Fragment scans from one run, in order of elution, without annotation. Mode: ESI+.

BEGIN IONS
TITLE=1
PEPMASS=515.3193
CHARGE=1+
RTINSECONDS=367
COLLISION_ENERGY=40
58.9613 1
64.9781 11
91.9059 1
177.0552 2
185.9486 1
213.7528 2
215.0536 3
243.0843 1
295.2253 1
300.9495 2
315.1577 1
340.1651 1
357.4128 1
383.2813 1
430.8345 1
483.2691 1
515.3191 100
END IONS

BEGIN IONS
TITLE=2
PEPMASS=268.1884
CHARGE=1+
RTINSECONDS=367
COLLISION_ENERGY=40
136.0621 3
236.1622 100
237.1659 5
268.1884 88
END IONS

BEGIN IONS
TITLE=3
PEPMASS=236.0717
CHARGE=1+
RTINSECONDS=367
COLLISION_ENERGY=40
86.0968 15
87.1002 9
90.9771 8
236.0728 100
END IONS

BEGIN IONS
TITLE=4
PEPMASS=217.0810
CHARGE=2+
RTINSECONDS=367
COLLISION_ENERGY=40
62.9825 6
80.9485 12
81.0700 4
90.9763 4
95.0854 5
105.0700 8
107.0859 5
119.0859 7
131.0856 8
133.1011 6
143.0855 6
145.1014 16
147.1170 8
157.1013 6
159.1172 12
161.1329 7
171.1165 5
173.1328 8
199.1484 11
202.9632 5
215.5215 12
217.0807 100
END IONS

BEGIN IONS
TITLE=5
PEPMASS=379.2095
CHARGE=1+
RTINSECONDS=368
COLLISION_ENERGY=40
361.2396 100
END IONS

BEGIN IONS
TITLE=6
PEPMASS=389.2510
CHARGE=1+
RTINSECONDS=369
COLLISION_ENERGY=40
64.9781 1
81.0706 1
300.9629 2
357.0155 1
357.1328 1
371.2250 1
373.0086 1
389.2512 100
END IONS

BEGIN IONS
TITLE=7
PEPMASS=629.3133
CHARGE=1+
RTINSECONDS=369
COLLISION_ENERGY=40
69.9249 2
77.0735 2
187.9091 2
210.8259 2
245.0623 11
289.0537 17
300.9520 4
300.9840 2
332.0737 2
363.2505 14
376.0082 2
381.2592 8
431.2020 2
543.3051 3
550.7118 2
585.3243 13
611.2946 4
629.3101 100
END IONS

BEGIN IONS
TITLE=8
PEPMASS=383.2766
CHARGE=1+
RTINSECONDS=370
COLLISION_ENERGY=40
295.2233 1
300.9602 1
323.2553 1
383.2766 100
END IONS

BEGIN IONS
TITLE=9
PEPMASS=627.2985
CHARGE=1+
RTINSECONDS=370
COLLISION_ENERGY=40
64.9781 5
214.9017 6
214.9265 33
235.9917 3
245.0623 8
289.0532 17
300.9635 9
361.2355 15
379.2462 14
554.3273 3
583.3094 20
609.2845 6
627.2931 100
END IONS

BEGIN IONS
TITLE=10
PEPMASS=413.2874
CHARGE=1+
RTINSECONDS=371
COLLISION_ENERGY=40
64.9778 12
215.0681 28
353.2302 13
381.2613 100
395.2414 92
396.2448 13
END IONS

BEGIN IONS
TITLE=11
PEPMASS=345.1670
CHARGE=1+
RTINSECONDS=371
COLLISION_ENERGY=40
54.9883 1
55.0549 2
56.9655 2
62.9824 2
64.9780 2
81.0706 3
90.9769 2
93.0711 2
98.9757 2
119.0852 3
121.1012 2
159.1164 1
169.1015 2
206.0462 1
277.1783 2
300.9697 2
313.1365 2
313.1725 3
327.1548 3
328.2635 2
345.1661 100
END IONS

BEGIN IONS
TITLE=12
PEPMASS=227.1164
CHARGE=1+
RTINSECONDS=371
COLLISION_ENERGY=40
71.0498 5
90.9772 100
158.9642 19
END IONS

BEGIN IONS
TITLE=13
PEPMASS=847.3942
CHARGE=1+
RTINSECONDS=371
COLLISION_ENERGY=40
214.9715 100
245.0639 32
245.2276 10
289.0510 35
300.9588 27
332.9178 8
397.6678 10
495.3248 10
537.3397 33
544.0345 8
581.3313 73
803.3984 21
847.3937 84
END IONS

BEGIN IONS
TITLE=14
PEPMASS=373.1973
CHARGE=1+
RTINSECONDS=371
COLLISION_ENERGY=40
62.9824 2
64.9780 2
73.0473 1
91.0578 1
93.0699 1
109.0644 1
214.9333 1
214.9676 3
217.0814 2
252.1586 1
257.1126 1
300.9638 1
313.1765 2
329.1999 1
355.1863 2
355.2336 1
356.2121 2
357.0174 1
357.2150 43
358.2216 4
359.0276 1
373.1958 100
END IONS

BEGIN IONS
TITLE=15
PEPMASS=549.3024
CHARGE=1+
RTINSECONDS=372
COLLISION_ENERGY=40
58.9613 9
61.0313 6
61.0348 7
62.9824 18
64.9781 22
103.0134 69
104.9927 12
116.9933 4
145.0242 9
147.0029 100
300.9369 6
300.9743 13
305.2108 5
343.2220 9
345.2381 13
365.2663 12
383.2769 8
387.2468 5
405.2591 27
467.3017 18
489.2784 4
517.3145 7
END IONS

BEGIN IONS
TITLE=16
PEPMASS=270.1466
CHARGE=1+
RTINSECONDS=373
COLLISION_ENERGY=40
56.9655 1
84.9602 5
95.0858 1
135.0032 1
194.1156 1
211.0636 1
229.0760 1
243.0917 1
257.0702 1
257.1067 1
270.1465 100
END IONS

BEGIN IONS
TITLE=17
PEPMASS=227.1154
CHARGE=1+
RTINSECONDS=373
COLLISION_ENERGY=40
90.9771 100
158.9640 23
217.2738 29
END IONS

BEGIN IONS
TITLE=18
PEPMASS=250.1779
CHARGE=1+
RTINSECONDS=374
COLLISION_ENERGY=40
219.6311 1
250.1774 100
END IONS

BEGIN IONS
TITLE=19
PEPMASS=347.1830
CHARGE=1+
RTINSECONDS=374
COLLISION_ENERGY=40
80.9482 1
136.0616 1
170.0213 3
185.0448 3
216.8881 2
220.1311 1
222.1112 1
300.9655 1
315.1190 2
315.1565 1
315.1922 1
329.1746 2
330.2777 1
347.1816 100
END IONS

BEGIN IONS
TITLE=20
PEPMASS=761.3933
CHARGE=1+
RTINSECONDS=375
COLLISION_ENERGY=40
60.0815 3
71.0737 2
86.0970 24
92.8684 2
111.9739 2
125.0002 17
184.0735 100
185.0770 15
203.0535 4
214.0259 17
214.0523 20
245.0627 6
289.0525 8
300.9508 8
334.1369 2
457.2313 4
495.3267 9
537.3427 4
581.3265 7
717.3999 6
761.3916 28
END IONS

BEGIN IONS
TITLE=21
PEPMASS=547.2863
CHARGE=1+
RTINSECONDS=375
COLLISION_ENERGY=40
58.9613 5
62.9824 20
64.9781 27
103.0134 83
104.9925 7
117.0292 5
133.0239 5
145.0241 10
147.0029 100
216.9479 25
221.1523 12
259.1643 27
275.1591 7
277.1754 9
300.9645 7
343.2227 8
363.2517 25
381.2632 8
403.2424 32
423.2711 14
465.2830 37
515.2980 4
END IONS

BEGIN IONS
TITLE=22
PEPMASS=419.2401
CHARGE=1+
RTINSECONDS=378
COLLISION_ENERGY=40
62.9825 9
64.9781 11
81.0703 2
90.9767 7
118.9717 5
159.1182 2
214.1715 14
214.1976 11
220.9348 2
253.1519 4
282.9048 5
300.9368 3
300.9718 7
303.1917 3
331.1861 4
350.8927 5
359.2169 7
371.2149 2
387.2302 6
401.1858 3
401.2327 4
419.2383 100
END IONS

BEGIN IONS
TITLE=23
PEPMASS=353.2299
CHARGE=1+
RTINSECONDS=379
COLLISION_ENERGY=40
217.4669 1
335.2203 1
353.2296 100
END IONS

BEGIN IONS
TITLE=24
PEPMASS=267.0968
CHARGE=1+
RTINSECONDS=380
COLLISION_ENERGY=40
107.0494 2
121.0647 1
216.2240 1
216.2510 1
267.0966 100
END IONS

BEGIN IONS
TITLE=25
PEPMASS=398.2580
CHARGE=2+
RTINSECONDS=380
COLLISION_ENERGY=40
214.7197 100
END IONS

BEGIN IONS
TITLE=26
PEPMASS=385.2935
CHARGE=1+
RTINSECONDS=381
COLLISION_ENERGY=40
72.0814 1
93.0705 1
95.0495 1
95.0858 1
109.0652 1
253.1293 1
267.0690 1
300.9538 1
335.2073 1
353.2206 2
371.2271 1
385.2901 100
END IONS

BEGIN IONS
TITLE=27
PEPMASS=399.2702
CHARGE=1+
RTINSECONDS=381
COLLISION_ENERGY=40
214.9550 100
END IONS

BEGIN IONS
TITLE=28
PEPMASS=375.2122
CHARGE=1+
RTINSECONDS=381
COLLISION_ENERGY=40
57.0706 100
125.0710 14
126.0551 11
191.1181 4
208.1447 8
209.1285 42
210.1128 5
218.1289 15
219.1130 8
260.1516 4
274.1918 2
275.1754 26
292.2018 35
293.1859 32
302.1861 65
358.2483 5
375.2104 57
END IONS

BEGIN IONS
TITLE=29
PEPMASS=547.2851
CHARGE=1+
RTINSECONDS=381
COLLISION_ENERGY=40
62.9825 9
64.9781 8
103.0134 36
104.9921 3
117.0283 3
133.0230 3
145.0230 3
147.0029 43
221.1500 4
259.1642 13
277.1730 3
300.9762 3
343.2202 3
355.2188 2
363.2498 7
381.2584 3
385.2304 2
403.2431 14
423.2722 7
465.2816 17
487.2614 2
547.2804 100
END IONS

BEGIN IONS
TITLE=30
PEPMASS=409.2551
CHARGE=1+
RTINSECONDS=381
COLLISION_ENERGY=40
409.0334 1
409.1615 100
409.2632 1
409.2903 1
END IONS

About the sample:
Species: Triticum aestivum
Acquired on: Thermo Q Exactive HF-X Orbitrap
Sample: strain: Zhengmai 7698; material: grain; extract: 80% methanol; method: positive polarity, C18; cultivar: ZM7698; chromatography: Reversed phase; Thermo Hypersil GOLD C18 (100 x 2.1mm, 1.9um)
Data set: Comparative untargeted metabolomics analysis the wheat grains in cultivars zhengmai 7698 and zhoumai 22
